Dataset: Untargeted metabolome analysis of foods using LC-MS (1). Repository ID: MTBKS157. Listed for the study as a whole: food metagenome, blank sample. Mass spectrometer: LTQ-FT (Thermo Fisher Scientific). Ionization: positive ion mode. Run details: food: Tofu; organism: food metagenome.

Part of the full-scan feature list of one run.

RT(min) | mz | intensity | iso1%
45.32 | 571.241 | 9.4e4 | 33
45.32 | 255.065 | 8.9e4 | -
45.32 | 613.854 | 5.6e4 | -
45.32 | 773.146 | 4.6e4 | -
45.32 | 967.409 | 3.9e4 | -
45.32 | 964.821 | 3.8e4 | -
45.32 | 504.043 | 3.0e4 | -
45.32 | 503.332 | 2.7e4 | -
45.32 | 1027.206 | 2.7e4 | -
45.32 | 100.626 | 2.6e4 | -
45.32 | 610.563 | 2.5e4 | -
45.32 | 1044.178 | 2.1e4 | -
45.32 | 502.784 | 2.1e4 | -
45.32 | 503.380 | 2.0e4 | -
45.32 | 613.690 | 1.9e4 | -
45.32 | 502.881 | 1.9e4 | -
45.36 | 573.081 | 6.6e4 | -
45.36 | 522.095 | 4.8e4 | 51
45.36 | 964.837 | 4.6e4 | -
45.36 | 959.666 | 3.2e4 | -
45.36 | 747.085 | 3.0e4 | -
45.36 | 481.131 | 2.3e4 | -
45.36 | 518.835 | 1.9e4 | -
45.41 | 733.247 | 4.4e4 | -
45.41 | 750.209 | 3.4e4 | -
45.41 | 560.319 | 2.0e4 | -
45.46 | 204.105 | 5.0e4 | -
45.46 | 807.364 | 4.1e4 | -
45.46 | 285.076 | 3.7e4 | -
45.46 | 806.960 | 3.0e4 | -
45.46 | 965.419 | 2.4e4 | -
45.51 | 521.129 | 1.1e5 | -
45.51 | 533.201 | 5.9e4 | -
45.51 | 550.244 | 3.4e4 | -
45.51 | 628.072 | 3.0e4 | -
45.56 | 1052.795 | 9.5e4 | 14
45.56 | 1053.299 | 4.8e4 | -
45.56 | 775.537 | 4.0e4 | -
45.56 | 583.129 | 2.9e4 | -
45.56 | 599.157 | 2.6e4 | -
45.56 | 639.229 | 2.0e4 | -
45.64 | 373.113 | 1.1e5 | 19
45.64 | 1123.557 | 1.1e5 | -
45.64 | 1052.545 | 6.5e4 | 99
45.64 | 1052.288 | 4.1e4 | -
45.64 | 973.929 | 3.4e4 | -
45.64 | 991.516 | 3.1e4 | -
45.64 | 421.149 | 2.6e4 | -
45.72 | 689.281 | 7.4e4 | 36
45.72 | 705.252 | 7.3e4 | -
45.72 | 721.216 | 5.7e4 | -
45.72 | 779.935 | 5.1e4 | 83
45.72 | 371.207 | 4.9e4 | -
45.72 | 776.739 | 3.8e4 | -
45.72 | 581.187 | 3.8e4 | -
45.72 | 381.625 | 2.5e4 | -
45.72 | 562.282 | 2.5e4 | -
45.72 | 712.351 | 2.2e4 | -
45.77 | 515.212 | 1.6e5 | 24
45.77 | 1270.116 | 6.9e4 | 30
45.77 | 798.558 | 5.2e4 | -
45.77 | 419.170 | 4.1e4 | -
45.77 | 598.252 | 3.5e4 | -
45.77 | 553.120 | 3.3e4 | -
45.77 | 776.939 | 2.3e4 | -
45.77 | 798.155 | 1.9e4 | -
45.81 | 798.356 | 4.7e4 | 29
45.81 | 798.758 | 4.3e4 | -
45.81 | 798.959 | 3.6e4 | -
45.81 | 997.945 | 2.8e4 | 67
45.81 | 998.200 | 2.1e4 | -
45.81 | 532.240 | 1.9e4 | -
45.81 | 799.156 | 1.9e4 | -
45.85 | 609.218 | 1.4e5 | 32
45.85 | 879.291 | 1.0e5 | -
45.85 | 879.090 | 9.3e4 | -
45.85 | 538.228 | 2.9e4 | -
45.85 | 732.743 | 2.8e4 | 140
45.90 | 879.491 | 1.0e5 | -
45.90 | 879.693 | 5.9e4 | -
45.90 | 614.172 | 4.7e4 | -
45.90 | 732.908 | 4.5e4 | -
45.90 | 626.244 | 2.9e4 | -
45.90 | 878.883 | 2.4e4 | -
45.95 | 573.052 | 4.8e4 | 33
45.95 | 879.895 | 4.1e4 | -
45.95 | 918.128 | 3.8e4 | -
46.00 | 1041.331 | 4.7e4 | -
46.04 | 671.356 | 1.5e5 | 73
46.04 | 579.135 | 2.1e4 | -
46.09 | 919.136 | 1.4e5 | 47
46.09 | 689.382 | 5.8e4 | -
46.09 | 884.692 | 4.0e4 | 60
46.09 | 1352.246 | 3.3e4 | -
46.09 | 433.214 | 2.4e4 | -
46.09 | 432.989 | 2.0e4 | -
46.09 | 433.252 | 2.0e4 | -
46.14 | 271.060 | 1.5e5 | -
46.14 | 1017.383 | 1.2e5 | 51
46.14 | 889.179 | 8.5e4 | -
46.14 | 544.104 | 4.1e4 | -
46.14 | 558.092 | 2.7e4 | -
46.19 | 1120.593 | 3.6e4 | -
46.19 | 747.083 | 2.8e4 | -
46.28 | 602.303 | 8.3e4 | 31
46.28 | 585.278 | 7.4e4 | -
46.28 | 463.124 | 7.0e4 | -
46.28 | 614.737 | 5.1e4 | -
46.28 | 562.948 | 4.3e4 | -
46.28 | 964.814 | 3.9e4 | -
46.28 | 563.837 | 2.5e4 | -
46.28 | 249.206 | 2.1e4 | -
46.36 | 958.918 | 1.5e5 | -
46.36 | 768.338 | 1.4e5 | -
46.36 | 291.098 | 1.3e5 | -
46.36 | 767.338 | 1.1e5 | -
46.36 | 1071.268 | 7.7e4 | -
46.36 | 711.216 | 6.0e4 | -
46.36 | 843.093 | 6.0e4 | -
46.36 | 789.738 | 3.4e4 | -
46.36 | 748.636 | 3.0e4 | -
46.36 | 790.131 | 2.4e4 | -
46.36 | 847.060 | 2.4e4 | -
46.36 | 965.919 | 2.1e4 | -
46.44 | 1091.569 | 1.1e5 | 63
46.44 | 562.324 | 1.0e5 | -
46.44 | 391.088 | 2.5e4 | -
46.51 | 584.162 | 7.2e4 | 28
46.51 | 549.124 | 3.9e4 | -
46.59 | 609.256 | 1.5e5 | -
46.59 | 991.516 | 7.7e4 | -
46.59 | 511.204 | 3.7e4 | -
46.67 | 1050.430 | 5.1e4 | 50
46.67 | 782.537 | 2.8e4 | -
46.83 | 1004.293 | 1.6e5 | -
46.83 | 449.108 | 1.3e5 | 17
46.83 | 1008.798 | 3.3e4 | -
46.83 | 463.124 | 2.3e4 | -
46.91 | 653.136 | 1.0e5 | 32
46.91 | 501.104 | 2.1e4 | -
46.96 | 656.314 | 9.7e4 | -
46.96 | 537.125 | 9.5e4 | -
47.03 | 903.169 | 8.7e4 | -
47.03 | 808.549 | 5.4e4 | -
47.03 | 675.746 | 5.1e4 | -
47.03 | 979.935 | 4.4e4 | -
47.03 | 808.758 | 4.1e4 | -
47.03 | 966.133 | 2.8e4 | -
47.11 | 897.574 | 1.4e5 | -
47.11 | 897.777 | 1.1e5 | -
47.11 | 897.377 | 9.8e4 | -
47.11 | 517.718 | 8.5e4 | -
47.11 | 516.973 | 8.4e4 | -
47.11 | 750.200 | 8.1e4 | -
47.11 | 786.522 | 8.0e4 | -
47.11 | 983.150 | 7.0e4 | -
47.11 | 982.913 | 6.9e4 | -
47.11 | 980.180 | 6.7e4 | -
47.11 | 561.194 | 6.3e4 | -
47.11 | 612.644 | 6.2e4 | -
47.11 | 1002.937 | 6.0e4 | -
47.11 | 614.733 | 5.8e4 | -
47.11 | 786.731 | 5.5e4 | -
47.11 | 1127.614 | 5.5e4 | -
47.11 | 563.827 | 5.3e4 | -
47.11 | 840.158 | 3.9e4 | -
47.11 | 980.679 | 2.9e4 | -
47.11 | 980.925 | 2.0e4 | -
47.20 | 1001.449 | 1.6e5 | -
47.20 | 1121.718 | 1.4e5 | -
47.20 | 801.358 | 1.4e5 | -
47.20 | 802.361 | 1.3e5 | -
47.20 | 968.666 | 7.6e4 | -
47.20 | 786.928 | 6.3e4 | -
47.20 | 677.018 | 5.6e4 | -
47.20 | 897.970 | 4.6e4 | -
47.20 | 610.567 | 4.4e4 | -
47.20 | 560.320 | 4.4e4 | -
47.20 | 846.067 | 4.1e4 | -
47.20 | 862.976 | 3.8e4 | -
47.20 | 1035.199 | 2.8e4 | -
47.20 | 613.686 | 2.1e4 | -
47.28 | 681.278 | 5.9e4 | -
47.28 | 748.638 | 3.1e4 | -
47.36 | 1123.559 | 2.9e4 | -
47.44 | 621.146 | 1.4e5 | 20
47.44 | 641.164 | 8.3e4 | -
47.44 | 459.130 | 8.1e4 | 28
47.51 | 415.087 | 1.1e5 | 19
47.51 | 505.135 | 1.0e5 | 27
47.51 | 786.540 | 2.4e4 | -
47.57 | 1353.640 | 1.2e5 | 65
47.57 | 1033.539 | 1.0e5 | -
47.57 | 943.528 | 9.3e4 | 56
47.57 | 433.093 | 6.6e4 | -
47.57 | 815.763 | 5.6e4 | 23
47.57 | 1033.299 | 4.6e4 | 118
47.57 | 983.428 | 3.5e4 | -
47.57 | 855.962 | 3.5e4 | -
47.57 | 983.681 | 2.6e4 | -
47.57 | 786.747 | 2.3e4 | -
47.62 | 591.135 | 1.6e5 | -
47.62 | 684.249 | 6.7e4 | -
47.62 | 816.162 | 6.4e4 | -
47.62 | 815.965 | 6.1e4 | -
47.62 | 1019.703 | 5.6e4 | 98
47.62 | 772.536 | 5.3e4 | -
47.62 | 772.734 | 4.6e4 | -
47.62 | 816.363 | 4.6e4 | -
47.62 | 1019.453 | 4.5e4 | 124
47.62 | 772.334 | 4.2e4 | 42
47.62 | 772.936 | 3.8e4 | -
47.62 | 951.668 | 3.2e4 | -
47.62 | 761.731 | 3.0e4 | -
47.62 | 1234.312 | 2.9e4 | -
47.62 | 1065.494 | 2.7e4 | 103
47.62 | 773.139 | 2.4e4 | -
47.62 | 419.169 | 2.2e4 | -
47.62 | 679.112 | 2.0e4 | -
47.62 | 1013.037 | 2.0e4 | -
47.62 | 787.343 | 1.9e4 | -
47.66 | 659.235 | 6.0e4 | 33
47.66 | 786.941 | 2.6e4 | -
47.66 | 761.532 | 2.1e4 | -
47.70 | 1000.365 | 5.9e4 | -
47.70 | 195.138 | 4.2e4 | -
47.70 | 741.378 | 4.0e4 | 94
47.70 | 410.145 | 2.5e4 | -
47.70 | 375.202 | 2.1e4 | -
47.70 | 236.164 | 2.0e4 | -
47.74 | 813.464 | 1.6e5 | 43
47.74 | 533.130 | 1.3e5 | 27
47.74 | 766.421 | 5.5e4 | -
47.74 | 598.284 | 2.7e4 | -
47.74 | 511.176 | 2.0e4 | -
47.74 | 973.542 | 1.9e4 | -
47.79 | 395.191 | 3.0e4 | -
47.79 | 567.207 | 2.6e4 | -
47.85 | 1179.582 | 5.8e4 | -
47.85 | 781.145 | 2.4e4 | -
47.92 | 1283.633 | 1.5e5 | 59
47.92 | 433.117 | 1.1e5 | 21
47.92 | 273.076 | 7.5e4 | -
47.92 | 525.198 | 7.1e4 | -
47.92 | 944.141 | 6.9e4 | 170
47.92 | 976.180 | 6.1e4 | -
47.92 | 975.927 | 5.6e4 | 42
47.92 | 976.407 | 5.1e4 | -
47.92 | 973.162 | 4.5e4 | 52
47.92 | 820.374 | 4.3e4 | -
47.92 | 583.286 | 3.9e4 | -
47.92 | 780.946 | 2.8e4 | -
47.92 | 991.532 | 2.3e4 | -
47.99 | 685.318 | 1.3e5 | 85
47.99 | 1330.256 | 7.4e4 | -
47.99 | 920.389 | 5.0e4 | -
47.99 | 592.139 | 4.8e4 | -
47.99 | 920.188 | 4.4e4 | -
47.99 | 920.784 | 4.3e4 | -
47.99 | 597.144 | 4.2e4 | 30
47.99 | 973.916 | 3.2e4 | -
47.99 | 1166.566 | 2.3e4 | -
47.99 | 637.215 | 2.2e4 | -
48.08 | 589.192 | 8.9e4 | 32
48.08 | 387.165 | 8.0e4 | -
48.08 | 572.235 | 7.7e4 | -
48.08 | 555.208 | 7.2e4 | -
48.08 | 1286.568 | 4.7e4 | -
48.08 | 966.675 | 3.1e4 | -
48.08 | 405.176 | 2.9e4 | -
48.08 | 960.522 | 2.7e4 | -
48.08 | 614.174 | 2.6e4 | -
48.08 | 529.229 | 2.5e4 | -
48.08 | 1092.581 | 2.2e4 | -
48.15 | 951.168 | 7.7e4 | -
48.15 | 950.916 | 6.5e4 | -
48.23 | 656.316 | 1.1e5 | 67
48.23 | 1311.623 | 9.2e4 | 70
48.30 | 1077.552 | 1.1e5 | -
48.30 | 959.520 | 7.1e4 | 55
48.30 | 500.776 | 2.8e4 | -
48.30 | 916.497 | 2.7e4 | -
48.37 | 607.203 | 1.6e5 | 27
48.37 | 1134.541 | 8.0e4 | 44
48.37 | 1193.568 | 7.6e4 | 84
48.37 | 624.229 | 5.4e4 | 26
48.37 | 476.250 | 4.5e4 | -
48.37 | 584.162 | 2.2e4 | -
48.43 | 677.320 | 5.7e4 | 77
48.43 | 991.514 | 4.9e4 | 52
48.43 | 403.087 | 2.0e4 | -
48.48 | 1018.377 | 1.5e5 | 53
48.48 | 567.134 | 5.3e4 | 37
48.48 | 1091.562 | 4.1e4 | -
48.48 | 808.392 | 3.8e4 | 92
48.48 | 651.302 | 3.5e4 | 29
48.48 | 957.509 | 3.1e4 | -
48.48 | 1033.521 | 2.8e4 | -
48.53 | 423.223 | 1.5e5 | 25
48.53 | 555.265 | 1.2e5 | -
48.53 | 867.420 | 1.2e5 | 43
48.53 | 295.102 | 1.2e5 | 15
48.53 | 661.289 | 9.7e4 | 56
48.53 | 454.265 | 9.5e4 | 18
48.53 | 482.260 | 9.2e4 | -
48.53 | 468.281 | 7.4e4 | -
48.53 | 450.182 | 7.3e4 | 43
48.53 | 883.392 | 7.3e4 | 36
48.53 | 589.196 | 6.2e4 | -
48.53 | 445.204 | 5.8e4 | -
48.53 | 405.212 | 3.9e4 | -
48.53 | 869.401 | 3.8e4 | -
48.53 | 442.196 | 3.5e4 | -
48.53 | 447.181 | 3.5e4 | -
48.53 | 280.101 | 3.2e4 | -
48.53 | 1006.379 | 2.9e4 | -
48.53 | 1053.250 | 2.4e4 | 64
48.53 | 585.274 | 2.4e4 | -
48.53 | 243.159 | 2.2e4 | -
48.53 | 259.081 | 2.2e4 | -
48.53 | 259.587 | 2.1e4 | -
48.58 | 1078.403 | 1.3e5 | 48
48.58 | 457.207 | 1.3e5 | 24
48.58 | 898.368 | 1.1e5 | 52
48.58 | 461.179 | 7.2e4 | 16
48.58 | 1036.561 | 6.4e4 | 132
48.58 | 691.377 | 4.3e4 | 105
48.58 | 896.452 | 3.8e4 | 43
48.58 | 484.275 | 3.2e4 | -
48.58 | 523.148 | 2.7e4 | -
48.58 | 531.243 | 2.6e4 | -
48.58 | 1105.545 | 2.5e4 | 53
48.58 | 395.191 | 2.5e4 | -
48.58 | 476.134 | 2.4e4 | 48
48.58 | 519.210 | 2.0e4 | -
48.58 | 251.602 | 2.0e4 | -
48.63 | 1119.559 | 1.4e5 | 53
48.63 | 917.252 | 1.4e5 | 44
48.63 | 464.242 | 3.5e4 | -
48.63 | 1097.274 | 2.0e4 | -
48.68 | 1099.578 | 1.1e5 | 14
48.68 | 1099.326 | 9.8e4 | 98
48.68 | 943.527 | 6.5e4 | 60
48.68 | 1100.082 | 5.8e4 | -
48.68 | 541.192 | 4.4e4 | -
48.68 | 1099.073 | 3.8e4 | -
48.68 | 1076.573 | 3.5e4 | 43
48.68 | 453.234 | 2.9e4 | -
48.68 | 1135.570 | 2.4e4 | -
48.73 | 537.124 | 3.2e4 | -
48.73 | 807.310 | 2.6e4 | -
48.77 | 613.333 | 4.2e4 | 84
48.77 | 639.304 | 2.1e4 | -
48.85 | 969.417 | 1.6e5 | 67
48.85 | 596.161 | 1.2e5 | 28
48.85 | 969.166 | 1.2e5 | 110
48.85 | 561.125 | 1.1e5 | 32
48.85 | 1092.569 | 2.6e4 | -
48.85 | 495.115 | 1.9e4 | -
48.89 | 968.916 | 7.2e4 | -
48.89 | 973.525 | 3.5e4 | -
48.89 | 385.077 | 3.4e4 | -
48.89 | 648.316 | 3.2e4 | 58
48.89 | 630.312 | 2.8e4 | 39
48.89 | 973.918 | 2.5e4 | -
48.92 | 1339.620 | 1.6e5 | 71
48.92 | 959.522 | 1.4e5 | 51
48.92 | 993.440 | 7.4e4 | -
48.92 | 993.193 | 5.9e4 | 107
48.92 | 993.947 | 4.2e4 | -
48.92 | 974.169 | 3.3e4 | -
48.92 | 992.944 | 3.0e4 | -
48.92 | 967.416 | 2.2e4 | -
48.92 | 493.134 | 2.0e4 | -
48.92 | 955.168 | 1.9e4 | -
48.97 | 450.219 | 1.4e5 | 47
48.97 | 1312.124 | 1.3e5 | 38
48.97 | 337.113 | 6.1e4 | -
48.97 | 1295.625 | 4.9e4 | 69
48.97 | 683.274 | 3.4e4 | 79
48.97 | 378.140 | 2.5e4 | -
48.97 | 675.288 | 2.0e4 | -
49.01 | 657.175 | 1.0e5 | 30
49.01 | 621.145 | 8.8e4 | 32
49.01 | 975.889 | 5.9e4 | -
49.01 | 1281.582 | 3.5e4 | 66
49.01 | 813.466 | 2.5e4 | 53
49.01 | 495.112 | 2.2e4 | -
49.07 | 485.128 | 2.0e4 | -
49.12 | 626.172 | 1.4e5 | 29
49.12 | 511.204 | 1.4e5 | 27
49.12 | 701.380 | 2.2e4 | -
49.16 | 1157.261 | 8.1e4 | -
49.16 | 610.149 | 6.2e4 | -
49.16 | 773.352 | 4.2e4 | -
49.21 | 667.297 | 1.1e5 | 32
49.21 | 1224.575 | 8.3e4 | -
49.21 | 1369.634 | 7.8e4 | 65
49.21 | 665.281 | 7.7e4 | 50
49.21 | 991.513 | 5.8e4 | 54
